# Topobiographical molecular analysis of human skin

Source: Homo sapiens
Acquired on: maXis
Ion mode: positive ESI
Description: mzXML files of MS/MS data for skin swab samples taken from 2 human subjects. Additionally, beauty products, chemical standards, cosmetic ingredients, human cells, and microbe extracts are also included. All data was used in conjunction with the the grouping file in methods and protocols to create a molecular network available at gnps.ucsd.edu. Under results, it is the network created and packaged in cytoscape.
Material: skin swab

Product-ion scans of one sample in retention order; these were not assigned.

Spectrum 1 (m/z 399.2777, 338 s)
m/z | 93.068 | 117.070 | 149.094 | 150.098 | 189.126 | 191.108 | 207.138 | 228.108 | 397.261 | 399.273
Height | 12 | 14 | 100 | 26 | 9 | 12 | 27 | 9 | 11 | 10

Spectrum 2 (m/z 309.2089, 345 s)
m/z | 123.044 | 139.082 | 166.087 | 184.140 | 186.141 | 193.121 | 194.125 | 273.185 | 291.195 | 293.204
Height | 8 | 4 | 4 | 4 | 4 | 100 | 13 | 6 | 12 | 10

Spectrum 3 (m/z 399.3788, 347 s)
m/z | 296.294 | 297.296
Height | 100 | 26

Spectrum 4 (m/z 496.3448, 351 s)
m/z | 104.106 | 124.998 | 157.095 | 184.072 | 265.150 | 478.329 | 479.317 | 487.869 | 488.367 | 496.339
Height | 9 | 7 | 5 | 18 | 4 | 7 | 5 | 16 | 12 | 100

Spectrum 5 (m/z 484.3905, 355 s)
m/z | 133.085 | 141.112 | 177.111 | 185.186 | 229.215 | 273.241 | 327.199 | 467.356 | 468.361 | 484.383
Height | 21 | 14 | 19 | 8 | 18 | 13 | 33 | 100 | 35 | 56

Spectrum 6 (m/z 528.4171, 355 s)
m/z | 133.085 | 177.110 | 221.138 | 265.159 | 273.244 | 283.172 | 371.231 | 511.383 | 512.385 | 528.411
Height | 15 | 10 | 9 | 9 | 9 | 10 | 11 | 100 | 22 | 79

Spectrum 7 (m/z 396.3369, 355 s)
m/z | 133.085 | 141.162 | 177.111 | 221.134 | 229.210 | 239.148 | 273.241 | 335.278 | 379.304 | 394.226
Height | 23 | 13 | 14 | 11 | 11 | 20 | 9 | 9 | 100 | 10

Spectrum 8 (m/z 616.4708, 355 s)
m/z | 177.108 | 265.161 | 273.237 | 459.280 | 555.411 | 599.439 | 599.501 | 600.436 | 601.445 | 616.462
Height | 11 | 7 | 13 | 7 | 6 | 25 | 5 | 9 | 10 | 100

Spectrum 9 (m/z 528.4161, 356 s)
m/z | 133.083 | 177.112 | 229.215 | 265.165 | 273.240 | 274.239 | 371.224 | 511.383 | 512.388 | 528.410
Height | 25 | 22 | 13 | 12 | 15 | 8 | 26 | 100 | 44 | 93

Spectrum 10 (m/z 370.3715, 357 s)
m/z | 122.107 | 135.083 | 153.129 | 168.099 | 175.062 | 177.139 | 178.111 | 255.110 | 353.261 | 368.275
Height | 41 | 43 | 44 | 48 | 44 | 52 | 41 | 44 | 100 | 61

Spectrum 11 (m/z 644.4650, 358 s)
m/z | 177.110 | 227.198 | 228.204 | 233.135 | 253.212 | 254.212 | 315.118 | 607.324 | 623.438 | 627.425
Height | 13 | 100 | 19 | 11 | 66 | 11 | 13 | 12 | 13 | 44

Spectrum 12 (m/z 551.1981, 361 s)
m/z | 98.069 | 105.033 | 149.059 | 150.063 | 151.066 | 193.083 | 297.243 | 341.099 | 358.780 | 549.338
Height | 10 | 21 | 100 | 24 | 10 | 67 | 23 | 26 | 11 | 12

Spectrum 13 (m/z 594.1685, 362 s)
m/z | 149.023 | 157.122 | 193.051 | 341.066 | 359.075 | 365.129 | 385.095 | 558.350 | 577.135 | 578.138
Height | 32 | 13 | 17 | 20 | 14 | 20 | 18 | 14 | 100 | 20

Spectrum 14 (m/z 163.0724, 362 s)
m/z | 105.033 | 106.036 | 163.074
Height | 100 | 16 | 78

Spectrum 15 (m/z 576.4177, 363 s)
m/z | 145.101 | 261.151 | 277.211 | 309.188 | 365.138 | 447.252 | 448.256 | 559.381 | 560.384 | 576.412
Height | 9 | 11 | 15 | 11 | 11 | 14 | 14 | 39 | 18 | 100

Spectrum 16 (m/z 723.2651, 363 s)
m/z | 105.032 | 365.132 | 379.153 | 381.109 | 382.112 | 383.107 | 721.468
Height | 6 | 4 | 7 | 100 | 29 | 12 | 14

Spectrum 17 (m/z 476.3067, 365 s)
m/z | 107.048 | 121.065 | 133.100 | 135.079 | 163.075 | 191.106 | 192.109 | 265.179 | 309.203 | 323.160
Height | 8 | 8 | 6 | 21 | 7 | 100 | 17 | 8 | 36 | 8

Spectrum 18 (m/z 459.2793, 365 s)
m/z | 105.033 | 107.048 | 135.078 | 163.073 | 191.105 | 192.107 | 235.138 | 253.138 | 309.202 | 323.165
Height | 10 | 9 | 12 | 11 | 100 | 16 | 9 | 10 | 15 | 16

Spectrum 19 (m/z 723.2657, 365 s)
m/z | 158.017 | 365.136 | 381.109 | 382.112 | 383.110 | 385.227 | 721.469
Height | 4 | 4 | 100 | 26 | 15 | 4 | 19

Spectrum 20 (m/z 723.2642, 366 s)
m/z | 275.259 | 292.287 | 365.134 | 365.742 | 366.139 | 367.137 | 381.107 | 382.111 | 383.106 | 721.465
Height | 7 | 6 | 29 | 4 | 13 | 9 | 100 | 15 | 6 | 11

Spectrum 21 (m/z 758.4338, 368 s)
m/z | 146.980 | 321.143 | 365.134 | 399.249 | 400.251 | 421.231
Height | 5 | 5 | 13 | 32 | 6 | 100

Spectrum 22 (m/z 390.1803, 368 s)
m/z | 162.945 | 163.075 | 180.955 | 216.975 | 255.028 | 281.045 | 340.128 | 355.112 | 388.208 | 390.175
Height | 22 | 13 | 23 | 15 | 14 | 20 | 14 | 15 | 31 | 100

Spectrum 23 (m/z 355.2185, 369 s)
m/z | 107.069 | 109.076 | 185.155 | 187.027 | 213.217 | 227.122 | 262.769 | 275.257 | 276.260 | 279.230
Height | 100 | 6 | 8 | 14 | 10 | 9 | 7 | 16 | 12 | 7

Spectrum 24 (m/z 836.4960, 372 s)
m/z | 319.285 | 336.310 | 341.264 | 342.269 | 343.265 | 421.222 | 422.225 | 423.226 | 443.201 | 836.505
Height | 8 | 6 | 100 | 22 | 5 | 60 | 9 | 5 | 14 | 22

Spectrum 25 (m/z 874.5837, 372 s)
m/z | 227.198 | 265.167 | 284.262 | 363.304 | 380.331 | 385.292 | 460.292 | 465.251 | 858.560 | 874.574
Height | 100 | 12 | 11 | 11 | 25 | 14 | 35 | 19 | 17 | 81

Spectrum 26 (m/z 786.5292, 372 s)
m/z | 123.116 | 227.199 | 228.202 | 229.204 | 283.265 | 487.228 | 721.886 | 769.496 | 770.486 | 786.519
Height | 7 | 100 | 12 | 10 | 8 | 9 | 7 | 19 | 16 | 65

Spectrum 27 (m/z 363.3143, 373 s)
m/z | 101.054 | 105.030 | 125.096 | 133.089 | 163.075 | 164.075 | 177.109 | 195.122 | 239.966 | 296.065
Height | 31 | 39 | 32 | 55 | 100 | 86 | 49 | 59 | 32 | 34

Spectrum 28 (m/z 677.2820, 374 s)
m/z | 126.069 | 177.112 | 255.226 | 267.226 | 319.208 | 365.133 | 366.136 | 519.318 | 674.500 | 675.494
Height | 10 | 21 | 20 | 15 | 10 | 100 | 27 | 11 | 26 | 18

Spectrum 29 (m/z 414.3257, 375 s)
m/z | 214.143 | 215.126 | 226.215 | 227.219 | 244.226 | 245.226 | 319.289 | 351.149 | 369.159 | 396.308
Height | 57 | 8 | 100 | 16 | 37 | 8 | 10 | 11 | 15 | 11

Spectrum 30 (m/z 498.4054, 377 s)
m/z | 133.085 | 177.107 | 243.224 | 287.254 | 327.198 | 328.208 | 419.227 | 481.371 | 482.371 | 495.388
Height | 25 | 12 | 17 | 19 | 30 | 12 | 16 | 100 | 19 | 12

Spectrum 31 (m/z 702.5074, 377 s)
m/z | 121.097 | 133.086 | 175.134 | 227.198 | 256.226 | 265.157 | 283.256 | 441.361 | 685.465 | 702.497
Height | 9 | 9 | 9 | 100 | 8 | 12 | 12 | 9 | 34 | 89

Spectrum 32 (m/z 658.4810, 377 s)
m/z | 133.082 | 227.199 | 228.203 | 255.231 | 383.199 | 384.210 | 639.463 | 641.442 | 642.448 | 656.493
Height | 15 | 100 | 10 | 17 | 32 | 9 | 10 | 16 | 21 | 15

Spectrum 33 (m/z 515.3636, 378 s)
m/z | 91.053 | 121.064 | 122.068 | 149.095 | 150.097 | 189.128 | 191.141 | 207.136 | 208.140 | 265.178
Height | 9 | 54 | 8 | 100 | 8 | 9 | 11 | 79 | 30 | 14

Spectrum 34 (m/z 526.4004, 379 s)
m/z | 133.085 | 221.138 | 227.200 | 228.202 | 359.275 | 401.221 | 509.366 | 510.369 | 526.394
Height | 11 | 5 | 100 | 24 | 7 | 4 | 29 | 11 | 33

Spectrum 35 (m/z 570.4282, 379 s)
m/z | 127.146 | 131.088 | 177.113 | 227.199 | 291.229 | 535.330 | 536.330 | 553.339 | 553.393 | 554.401
Height | 12 | 13 | 21 | 100 | 16 | 12 | 11 | 15 | 34 | 16

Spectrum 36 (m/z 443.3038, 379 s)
m/z | 133.086 | 135.092 | 155.153 | 195.125 | 227.158 | 228.204 | 359.032 | 363.310 | 395.720 | 423.318
Height | 27 | 28 | 28 | 42 | 27 | 38 | 27 | 100 | 30 | 38

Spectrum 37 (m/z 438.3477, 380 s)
m/z | 159.116 | 179.145 | 227.199 | 228.203 | 229.205 | 241.219 | 305.175 | 395.206 | 421.319 | 422.319
Height | 9 | 6 | 100 | 22 | 10 | 6 | 6 | 6 | 14 | 13

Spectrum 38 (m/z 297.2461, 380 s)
m/z | 95.086 | 109.101 | 123.116 | 127.110 | 155.140 | 169.122 | 251.236 | 257.247 | 279.230 | 280.233
Height | 20 | 23 | 18 | 18 | 17 | 100 | 21 | 23 | 75 | 20

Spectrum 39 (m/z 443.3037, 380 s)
m/z | 133.083 | 195.121 | 209.117 | 231.136 | 239.243 | 337.146 | 363.319 | 441.267 | 441.322 | 443.299
Height | 9 | 16 | 11 | 12 | 15 | 10 | 24 | 17 | 10 | 100

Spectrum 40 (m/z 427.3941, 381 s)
m/z | 324.325 | 325.327 | 427.389
Height | 100 | 31 | 14

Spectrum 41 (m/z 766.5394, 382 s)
m/z | 177.112 | 227.122 | 255.233 | 283.265 | 284.261 | 331.174 | 437.251 | 459.302 | 749.496 | 766.532
Height | 11 | 12 | 13 | 20 | 12 | 13 | 13 | 10 | 10 | 100

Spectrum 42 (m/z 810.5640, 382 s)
m/z | 133.082 | 221.139 | 247.209 | 283.260 | 344.228 | 729.397 | 731.179 | 793.531 | 794.523 | 810.555
Height | 11 | 8 | 11 | 22 | 8 | 9 | 8 | 13 | 8 | 100

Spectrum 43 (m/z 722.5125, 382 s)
m/z | 133.084 | 255.232 | 283.260 | 379.149 | 415.258 | 621.354 | 622.375 | 641.354 | 705.474 | 722.504
Height | 8 | 9 | 25 | 9 | 7 | 7 | 7 | 7 | 35 | 100

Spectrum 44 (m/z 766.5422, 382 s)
m/z | 133.084 | 177.110 | 247.203 | 265.165 | 281.243 | 283.259 | 284.257 | 375.198 | 749.506 | 766.533
Height | 14 | 8 | 17 | 8 | 7 | 14 | 8 | 9 | 11 | 100

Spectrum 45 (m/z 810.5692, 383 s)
m/z | 131.070 | 133.086 | 283.171 | 283.262 | 284.265 | 371.227 | 397.240 | 714.087 | 793.529 | 808.554
Height | 57 | 97 | 46 | 100 | 90 | 61 | 42 | 43 | 80 | 49

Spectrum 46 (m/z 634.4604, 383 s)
m/z | 135.080 | 177.108 | 221.132 | 247.206 | 300.194 | 337.104 | 339.155 | 617.431 | 627.397 | 634.453
Height | 9 | 14 | 9 | 13 | 10 | 21 | 26 | 41 | 10 | 100

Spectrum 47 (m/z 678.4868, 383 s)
m/z | 133.083 | 175.099 | 177.111 | 247.206 | 265.161 | 283.257 | 337.104 | 365.137 | 661.450 | 678.477
Height | 12 | 6 | 8 | 5 | 5 | 6 | 6 | 12 | 19 | 100

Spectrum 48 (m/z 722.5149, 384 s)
m/z | 121.063 | 133.083 | 247.201 | 283.263 | 284.265 | 291.230 | 365.132 | 379.150 | 705.476 | 706.482
Height | 61 | 74 | 53 | 84 | 69 | 47 | 55 | 97 | 100 | 71

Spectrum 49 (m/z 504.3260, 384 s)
m/z | 131.086 | 239.143 | 359.206 | 407.335 | 408.339 | 424.362 | 425.364 | 485.348 | 486.351 | 502.372
Height | 5 | 7 | 9 | 100 | 28 | 32 | 13 | 18 | 7 | 9

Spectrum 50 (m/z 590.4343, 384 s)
m/z | 121.062 | 133.086 | 156.103 | 209.114 | 309.161 | 369.184 | 447.254 | 573.400 | 574.408 | 575.409
Height | 18 | 14 | 13 | 19 | 13 | 17 | 18 | 100 | 20 | 19

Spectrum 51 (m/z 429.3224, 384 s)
m/z | 134.091 | 217.198 | 251.176 | 265.182 | 320.207 | 324.325 | 325.324 | 350.278 | 413.301 | 429.317
Height | 7 | 6 | 7 | 7 | 7 | 20 | 13 | 6 | 6 | 100

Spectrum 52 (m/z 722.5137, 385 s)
m/z | 121.062 | 133.084 | 177.109 | 199.097 | 221.141 | 247.205 | 265.165 | 283.263 | 705.476 | 706.482
Height | 21 | 38 | 30 | 18 | 28 | 35 | 18 | 61 | 100 | 37

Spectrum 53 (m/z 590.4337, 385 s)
m/z | 132.091 | 133.086 | 253.139 | 291.234 | 447.256 | 485.344 | 573.399 | 574.402 | 575.394 | 590.425
Height | 6 | 13 | 6 | 10 | 11 | 6 | 69 | 21 | 7 | 100

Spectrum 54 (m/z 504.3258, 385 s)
m/z | 133.083 | 239.147 | 359.204 | 407.335 | 408.337 | 424.362 | 425.366 | 485.345 | 486.348 | 502.373
Height | 9 | 13 | 24 | 100 | 23 | 32 | 6 | 31 | 10 | 9

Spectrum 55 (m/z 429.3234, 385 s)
m/z | 113.143 | 117.072 | 175.113 | 240.231 | 241.218 | 324.326 | 344.129 | 392.188 | 411.323 | 411.353
Height | 61 | 58 | 69 | 100 | 61 | 100 | 61 | 64 | 61 | 61

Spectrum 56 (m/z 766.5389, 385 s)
m/z | 133.084 | 219.119 | 238.094 | 247.205 | 281.244 | 283.174 | 283.260 | 287.146 | 626.376 | 759.451
Height | 38 | 31 | 27 | 39 | 26 | 32 | 100 | 35 | 28 | 28

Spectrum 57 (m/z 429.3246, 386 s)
m/z | 110.106 | 113.006 | 133.085 | 144.075 | 228.158 | 240.232 | 247.046 | 267.119 | 285.130 | 324.320
Height | 21 | 20 | 19 | 23 | 20 | 100 | 21 | 22 | 28 | 27

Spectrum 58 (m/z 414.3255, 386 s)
m/z | 121.063 | 133.084 | 183.099 | 189.162 | 209.111 | 241.178 | 271.154 | 338.952 | 397.295 | 405.793
Height | 18 | 9 | 11 | 8 | 11 | 9 | 100 | 9 | 36 | 9

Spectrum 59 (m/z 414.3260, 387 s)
m/z | 133.084 | 165.091 | 209.116 | 227.126 | 253.148 | 271.153 | 272.153 | 291.224 | 397.291 | 398.291
Height | 31 | 28 | 10 | 8 | 9 | 100 | 25 | 15 | 33 | 13

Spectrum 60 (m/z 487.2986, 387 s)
m/z | 133.084 | 177.110 | 239.147 | 291.236 | 301.277 | 359.208 | 360.200 | 407.335 | 408.340 | 485.347
Height | 28 | 12 | 21 | 12 | 13 | 23 | 11 | 100 | 22 | 16

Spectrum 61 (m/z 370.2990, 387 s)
m/z | 91.052 | 105.075 | 121.064 | 133.086 | 165.089 | 183.100 | 227.126 | 228.131 | 259.131 | 324.322
Height | 8 | 8 | 19 | 17 | 22 | 11 | 100 | 25 | 10 | 15

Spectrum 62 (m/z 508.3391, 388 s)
m/z | 142.061 | 221.133 | 243.111 | 407.331 | 408.346 | 421.216 | 425.374 | 429.316 | 430.319 | 493.354
Height | 8 | 9 | 8 | 9 | 9 | 11 | 10 | 100 | 18 | 10

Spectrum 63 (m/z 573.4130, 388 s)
m/z | 133.085 | 149.093 | 283.263 | 564.892 | 565.391 | 570.450 | 571.345 | 571.456 | 571.906 | 573.407
Height | 14 | 15 | 14 | 21 | 16 | 29 | 13 | 14 | 14 | 100

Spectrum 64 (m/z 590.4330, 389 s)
m/z | 115.076 | 119.086 | 121.064 | 133.086 | 175.128 | 177.113 | 207.138 | 283.260 | 335.256 | 573.399
Height | 20 | 23 | 54 | 21 | 25 | 34 | 56 | 24 | 23 | 100

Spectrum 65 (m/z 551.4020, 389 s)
m/z | 133.086 | 451.367 | 468.388 | 469.391 | 473.343 | 474.348 | 475.350 | 542.878 | 544.003 | 551.394
Height | 7 | 4 | 21 | 14 | 100 | 22 | 5 | 10 | 4 | 38

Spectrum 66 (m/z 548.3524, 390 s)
m/z | 133.085 | 221.134 | 257.247 | 451.362 | 452.364 | 468.388 | 469.392 | 529.368 | 530.381 | 546.398
Height | 19 | 13 | 10 | 95 | 29 | 100 | 23 | 30 | 9 | 15

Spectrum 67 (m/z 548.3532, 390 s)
m/z | 133.084 | 221.136 | 451.362 | 452.366 | 468.388 | 469.390 | 470.392 | 473.338 | 529.373 | 546.401
Height | 5 | 5 | 78 | 17 | 100 | 26 | 7 | 5 | 8 | 6

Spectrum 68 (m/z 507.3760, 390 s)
m/z | 232.123 | 313.751 | 414.761 | 498.856 | 499.356 | 499.857 | 500.367 | 501.334 | 501.836 | 505.857
Height | 13 | 18 | 21 | 100 | 73 | 42 | 15 | 39 | 17 | 24

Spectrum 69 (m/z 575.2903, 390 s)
m/z | 133.084 | 142.939 | 149.096 | 150.097 | 207.136 | 208.142 | 265.179 | 283.263 | 573.400 | 575.283
Height | 7 | 5 | 18 | 5 | 19 | 6 | 4 | 6 | 8 | 100

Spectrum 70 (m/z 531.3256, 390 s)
m/z | 133.086 | 177.110 | 213.221 | 221.141 | 257.246 | 283.171 | 451.363 | 452.368 | 520.868 | 523.347
Height | 28 | 19 | 10 | 12 | 24 | 19 | 100 | 22 | 10 | 12

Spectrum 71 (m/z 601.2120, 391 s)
m/z | 133.083 | 161.121 | 177.114 | 233.077 | 270.254 | 283.260 | 415.249 | 474.341 | 522.292 | 601.204
Height | 6 | 4 | 6 | 9 | 5 | 6 | 9 | 5 | 4 | 100

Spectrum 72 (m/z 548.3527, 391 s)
m/z | 133.083 | 177.112 | 283.172 | 451.360 | 452.362 | 468.388 | 469.391 | 470.392 | 529.370 | 546.391
Height | 16 | 9 | 13 | 100 | 35 | 82 | 31 | 9 | 23 | 23

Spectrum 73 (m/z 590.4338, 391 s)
m/z | 121.064 | 149.095 | 207.136 | 265.179 | 266.185 | 323.221 | 512.414 | 573.396 | 574.397 | 590.425
Height | 49 | 100 | 94 | 24 | 12 | 16 | 16 | 58 | 24 | 82

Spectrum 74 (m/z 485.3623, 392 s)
m/z | 384.229 | 465.373 | 476.842 | 477.338 | 479.319 | 479.827 | 482.406 | 483.362 | 483.842 | 485.356
Height | 21 | 19 | 76 | 38 | 32 | 18 | 54 | 21 | 15 | 100

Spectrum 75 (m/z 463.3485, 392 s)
m/z | 133.084 | 177.110 | 221.138 | 370.732 | 454.828 | 455.330 | 455.832 | 457.302 | 457.806 | 458.320
Height | 13 | 8 | 6 | 8 | 100 | 34 | 9 | 45 | 14 | 7

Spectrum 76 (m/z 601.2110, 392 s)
m/z | 183.206 | 221.135 | 233.078 | 415.253 | 416.262 | 483.395 | 517.374 | 518.372 | 519.377 | 601.203
Height | 5 | 5 | 4 | 4 | 4 | 3 | 13 | 18 | 5 | 100

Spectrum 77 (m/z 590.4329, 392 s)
m/z | 121.064 | 149.095 | 207.137 | 208.140 | 265.177 | 323.220 | 495.387 | 512.414 | 573.398 | 590.425
Height | 38 | 88 | 100 | 19 | 29 | 18 | 17 | 51 | 48 | 91

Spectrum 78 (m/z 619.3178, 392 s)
m/z | 142.938 | 237.072 | 239.084 | 265.104 | 283.111 | 283.262 | 287.148 | 499.359 | 515.352 | 619.310
Height | 7 | 6 | 14 | 6 | 5 | 5 | 5 | 14 | 5 | 100

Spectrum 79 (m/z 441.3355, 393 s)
m/z | 210.114 | 243.146 | 315.181 | 340.207 | 351.198 | 432.814 | 433.318 | 433.818 | 435.293 | 435.795
Height | 14 | 15 | 16 | 28 | 23 | 100 | 68 | 35 | 77 | 37

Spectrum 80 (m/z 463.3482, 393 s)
m/z | 133.086 | 177.114 | 199.089 | 362.226 | 454.829 | 455.326 | 455.834 | 457.307 | 457.808 | 461.836
Height | 20 | 19 | 17 | 20 | 100 | 57 | 39 | 39 | 37 | 17

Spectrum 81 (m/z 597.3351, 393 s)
m/z | 163.073 | 517.369 | 518.375 | 519.378 | 595.380
Height | 5 | 95 | 26 | 11 | 100

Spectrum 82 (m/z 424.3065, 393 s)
m/z | 133.084 | 221.140 | 329.189 | 340.208 | 407.336 | 413.280 | 413.779 | 414.283 | 421.257 | 421.793
Height | 48 | 32 | 43 | 21 | 21 | 100 | 47 | 26 | 24 | 71

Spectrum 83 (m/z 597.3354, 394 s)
m/z | 517.368 | 518.375 | 519.378 | 595.381
Height | 100 | 37 | 10 | 100

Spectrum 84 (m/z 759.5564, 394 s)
m/z | 117.088 | 133.085 | 177.113 | 213.219 | 257.246 | 265.161 | 283.259 | 301.270 | 309.184 | 759.547
Height | 26 | 40 | 30 | 17 | 30 | 20 | 44 | 31 | 24 | 100

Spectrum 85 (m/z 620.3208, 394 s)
m/z | 133.082 | 142.939 | 195.058 | 239.085 | 283.110 | 283.262 | 499.359 | 500.367 | 515.352 | 539.411
Height | 26 | 39 | 22 | 31 | 30 | 28 | 100 | 33 | 26 | 49

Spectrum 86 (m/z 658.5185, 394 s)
m/z | 221.074 | 283.262 | 543.384 | 561.396 | 562.398 | 569.312 | 577.365 | 641.483 | 642.486 | 658.509
Height | 7 | 19 | 11 | 100 | 26 | 7 | 7 | 14 | 8 | 74

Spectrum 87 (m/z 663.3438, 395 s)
m/z | 142.936 | 239.085 | 283.263 | 543.387 | 544.389 | 545.397 | 561.397 | 562.404 | 660.426 | 663.336
Height | 2 | 3 | 3 | 11 | 6 | 2 | 3 | 3 | 2 | 100

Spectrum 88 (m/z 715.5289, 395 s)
m/z | 133.086 | 157.121 | 177.112 | 221.136 | 257.244 | 265.164 | 266.167 | 283.261 | 301.271 | 715.519
Height | 30 | 21 | 32 | 20 | 38 | 22 | 15 | 16 | 17 | 100

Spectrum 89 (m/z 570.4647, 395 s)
m/z | 121.064 | 149.095 | 177.113 | 207.137 | 265.177 | 271.258 | 371.228 | 553.431 | 554.428 | 570.458
Height | 27 | 57 | 13 | 55 | 16 | 14 | 13 | 40 | 23 | 100

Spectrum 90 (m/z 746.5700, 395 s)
m/z | 133.086 | 283.170 | 283.263 | 284.261 | 649.451 | 663.339 | 729.539 | 738.988 | 744.541 | 746.559
Height | 10 | 6 | 25 | 7 | 11 | 6 | 12 | 5 | 5 | 100

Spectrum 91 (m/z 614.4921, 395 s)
m/z | 133.084 | 173.154 | 177.111 | 265.163 | 371.233 | 415.260 | 539.410 | 597.457 | 598.457 | 599.503
Height | 30 | 32 | 28 | 26 | 24 | 23 | 21 | 100 | 60 | 20

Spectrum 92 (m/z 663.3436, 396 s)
m/z | 133.084 | 195.065 | 283.262 | 543.385 | 544.387 | 562.405 | 563.391 | 583.439 | 584.449 | 663.335
Height | 6 | 4 | 7 | 22 | 6 | 5 | 7 | 9 | 4 | 100

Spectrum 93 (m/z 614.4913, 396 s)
m/z | 115.108 | 173.151 | 177.114 | 221.136 | 231.193 | 283.259 | 289.232 | 597.455 | 598.460 | 614.483
Height | 7 | 15 | 8 | 10 | 10 | 11 | 7 | 52 | 15 | 100

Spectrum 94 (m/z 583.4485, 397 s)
m/z | 133.086 | 177.111 | 213.219 | 221.138 | 257.246 | 258.250 | 265.163 | 301.272 | 415.252 | 583.442
Height | 100 | 75 | 31 | 37 | 45 | 16 | 24 | 35 | 40 | 85

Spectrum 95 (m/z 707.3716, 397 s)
m/z | 283.263 | 284.271 | 587.411 | 588.415 | 605.423 | 606.426 | 607.432 | 627.468 | 704.548 | 707.362
Height | 6 | 4 | 40 | 10 | 6 | 8 | 6 | 5 | 5 | 100

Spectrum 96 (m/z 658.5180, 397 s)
m/z | 133.085 | 168.104 | 177.110 | 283.262 | 561.394 | 562.396 | 563.402 | 641.479 | 642.484 | 643.495
Height | 44 | 24 | 46 | 41 | 68 | 30 | 23 | 100 | 57 | 23

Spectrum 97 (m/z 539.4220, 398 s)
m/z | 133.085 | 169.194 | 177.111 | 213.220 | 221.137 | 257.247 | 258.250 | 301.271 | 327.200 | 371.229
Height | 100 | 23 | 54 | 33 | 46 | 48 | 19 | 29 | 19 | 44

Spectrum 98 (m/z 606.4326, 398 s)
m/z | 133.085 | 177.110 | 199.130 | 239.238 | 283.263 | 284.262 | 415.249 | 437.231 | 604.898 | 606.426
Height | 42 | 50 | 24 | 25 | 100 | 25 | 20 | 24 | 22 | 57

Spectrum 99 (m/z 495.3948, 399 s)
m/z | 133.084 | 134.086 | 169.195 | 177.111 | 213.220 | 221.135 | 257.246 | 301.273 | 327.200 | 451.364
Height | 100 | 15 | 15 | 66 | 16 | 27 | 43 | 30 | 58 | 22

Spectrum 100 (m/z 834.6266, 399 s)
m/z | 133.085 | 283.260 | 719.495 | 734.556 | 737.500 | 738.504 | 739.507 | 817.581 | 818.585 | 827.023
Height | 14 | 30 | 9 | 12 | 100 | 52 | 9 | 13 | 8 | 12

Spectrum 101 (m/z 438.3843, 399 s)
m/z | 133.086 | 134.089 | 177.112 | 183.210 | 195.119 | 199.123 | 239.148 | 315.291 | 421.349 | 422.353
Height | 20 | 8 | 13 | 8 | 7 | 11 | 36 | 9 | 100 | 31

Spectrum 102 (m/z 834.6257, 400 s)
m/z | 177.111 | 283.260 | 284.263 | 737.502 | 738.504 | 817.579 | 818.586 | 827.039 | 830.011 | 834.614
Height | 6 | 33 | 12 | 35 | 15 | 12 | 10 | 13 | 7 | 100

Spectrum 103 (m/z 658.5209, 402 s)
m/z | 133.085 | 177.112 | 221.138 | 265.164 | 283.261 | 284.268 | 459.279 | 460.276 | 641.480 | 642.487
Height | 47 | 30 | 21 | 22 | 73 | 32 | 21 | 18 | 100 | 40

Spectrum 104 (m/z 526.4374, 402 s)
m/z | 133.085 | 177.111 | 183.209 | 221.137 | 239.146 | 315.290 | 327.201 | 509.405 | 510.408 | 526.430
Height | 33 | 31 | 9 | 14 | 10 | 8 | 51 | 100 | 29 | 85

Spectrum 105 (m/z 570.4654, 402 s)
m/z | 133.085 | 177.112 | 221.132 | 271.263 | 283.176 | 283.263 | 371.227 | 553.430 | 554.432 | 570.457
Height | 10 | 13 | 14 | 12 | 12 | 18 | 41 | 78 | 16 | 100

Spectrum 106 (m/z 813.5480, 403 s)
m/z | 133.085 | 177.115 | 239.146 | 283.262 | 284.265 | 311.290 | 481.256 | 569.311 | 811.512 | 813.537
Height | 21 | 12 | 9 | 92 | 20 | 9 | 9 | 9 | 14 | 100

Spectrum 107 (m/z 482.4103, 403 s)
m/z | 133.085 | 177.110 | 183.210 | 221.135 | 283.175 | 284.180 | 315.287 | 377.323 | 465.378 | 466.381
Height | 28 | 15 | 10 | 14 | 98 | 10 | 20 | 11 | 100 | 60

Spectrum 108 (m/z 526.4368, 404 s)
m/z | 133.086 | 177.112 | 221.138 | 239.149 | 327.200 | 328.205 | 509.404 | 510.409 | 511.410 | 526.430
Height | 15 | 14 | 19 | 9 | 55 | 17 | 99 | 43 | 10 | 100

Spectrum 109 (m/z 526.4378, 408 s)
m/z | 133.084 | 177.110 | 221.137 | 255.233 | 265.160 | 271.268 | 327.200 | 328.205 | 509.402 | 510.408
Height | 14 | 18 | 13 | 14 | 9 | 9 | 47 | 8 | 100 | 41

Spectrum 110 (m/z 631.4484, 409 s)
m/z | 121.064 | 133.084 | 149.095 | 175.131 | 177.110 | 191.140 | 207.136 | 208.140 | 283.262 | 284.266
Height | 27 | 22 | 74 | 18 | 20 | 15 | 47 | 15 | 100 | 21

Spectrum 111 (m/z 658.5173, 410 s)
m/z | 133.085 | 177.111 | 283.262 | 284.266 | 459.280 | 641.482 | 642.489 | 650.925 | 655.433 | 658.511
Height | 8 | 5 | 31 | 12 | 10 | 21 | 11 | 5 | 7 | 100

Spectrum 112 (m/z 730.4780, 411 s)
m/z | 133.086 | 177.109 | 283.262 | 284.264 | 719.446 | 726.493 | 727.430 | 727.962 | 728.463 | 728.965
Height | 8 | 6 | 100 | 28 | 8 | 6 | 13 | 49 | 32 | 16

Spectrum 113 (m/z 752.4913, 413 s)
m/z | 133.085 | 283.262 | 284.265 | 393.211 | 437.232 | 748.503 | 749.439 | 749.972 | 750.474 | 750.981
Height | 12 | 100 | 26 | 4 | 5 | 7 | 9 | 57 | 49 | 24

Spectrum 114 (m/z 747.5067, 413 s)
m/z | 133.084 | 199.095 | 221.137 | 283.262 | 284.265 | 285.268 | 738.985 | 739.490 | 739.983 | 747.497
Height | 10 | 5 | 4 | 100 | 25 | 5 | 5 | 4 | 4 | 88

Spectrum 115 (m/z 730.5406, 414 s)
m/z | 133.084 | 255.230 | 283.262 | 284.265 | 719.450 | 719.949 | 727.959 | 728.462 | 728.968 | 730.531
Height | 12 | 27 | 100 | 27 | 16 | 13 | 23 | 9 | 9 | 33

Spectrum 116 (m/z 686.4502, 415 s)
m/z | 133.086 | 255.231 | 256.233 | 283.262 | 284.265 | 675.924 | 683.401 | 683.937 | 684.434 | 684.938
Height | 15 | 46 | 11 | 100 | 21 | 8 | 25 | 37 | 29 | 13

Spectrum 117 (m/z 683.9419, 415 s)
m/z | 133.086 | 255.230 | 283.263 | 284.266 | 672.943 | 673.445 | 675.424 | 681.457 | 681.960 | 683.935
Height | 9 | 57 | 100 | 23 | 13 | 11 | 11 | 46 | 29 | 55

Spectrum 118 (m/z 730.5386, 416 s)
m/z | 133.084 | 255.232 | 283.262 | 284.264 | 719.446 | 719.946 | 727.962 | 728.460 | 728.966 | 730.534
Height | 17 | 11 | 100 | 30 | 18 | 8 | 27 | 21 | 16 | 12
